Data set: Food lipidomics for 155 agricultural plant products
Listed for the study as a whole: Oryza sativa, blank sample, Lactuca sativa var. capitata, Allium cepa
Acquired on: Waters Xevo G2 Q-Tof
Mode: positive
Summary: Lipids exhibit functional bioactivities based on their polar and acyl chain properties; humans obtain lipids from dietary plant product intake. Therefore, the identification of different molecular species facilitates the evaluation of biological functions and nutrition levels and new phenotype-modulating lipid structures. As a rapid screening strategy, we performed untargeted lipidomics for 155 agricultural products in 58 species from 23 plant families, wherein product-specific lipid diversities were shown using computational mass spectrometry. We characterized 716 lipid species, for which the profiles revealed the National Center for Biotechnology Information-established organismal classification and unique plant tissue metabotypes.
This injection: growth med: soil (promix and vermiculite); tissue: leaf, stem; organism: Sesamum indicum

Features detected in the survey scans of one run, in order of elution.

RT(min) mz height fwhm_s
0.11 197.0075 3.3e2 4
0.11 146.9839 3.9e2 1
0.12 182.9877 3.9e2 2
0.12 188.9629 6.4e2 2
0.13 144.9860 4.8e2 3
0.15 171.1519 6.5e2 6
0.15 170.1317 4.2e2 7
0.15 287.9798 3.7e2 2
0.15 391.2844 2.9e2 2
0.19 217.1020 6.8e2 2
0.20 190.9584 8.8e2 2
0.21 144.9858 5.9e2 2
0.21 170.1301 4.0e2 2
0.21 199.1729 2.9e2 2
0.21 188.9574 8.2e2 3
0.24 837.3380 1.2e3 9
0.24 713.1995 1.0e3 5
0.24 507.1577 3.7e2 7
0.27 138.0569 1.4e3 7
0.27 121.0676 1.4e3 7
0.27 485.1599 1.2e3 7
0.27 147.0457 9.6e2 9
0.27 149.0245 5.8e2 10
0.27 189.0577 4.7e2 8
0.27 371.1375 4.4e2 9
0.27 761.3540 4.1e2 10
0.27 145.0547 3.3e2 7
0.30 640.2178 1.3e3 8
0.30 165.0550 1.1e3 9
0.30 167.1077 1.0e3 9
0.30 253.0695 8.3e2 9
0.30 726.2637 6.4e2 11
0.30 712.2700 6.2e2 9
0.35 200.0699 1.1e3 7
0.35 571.2366 1.0e3 11
0.35 167.0750 1.0e3 9
0.35 469.3439 8.8e2 7
0.35 796.2946 5.6e2 7
0.35 149.0956 5.5e2 7
0.35 389.1465 5.4e2 11
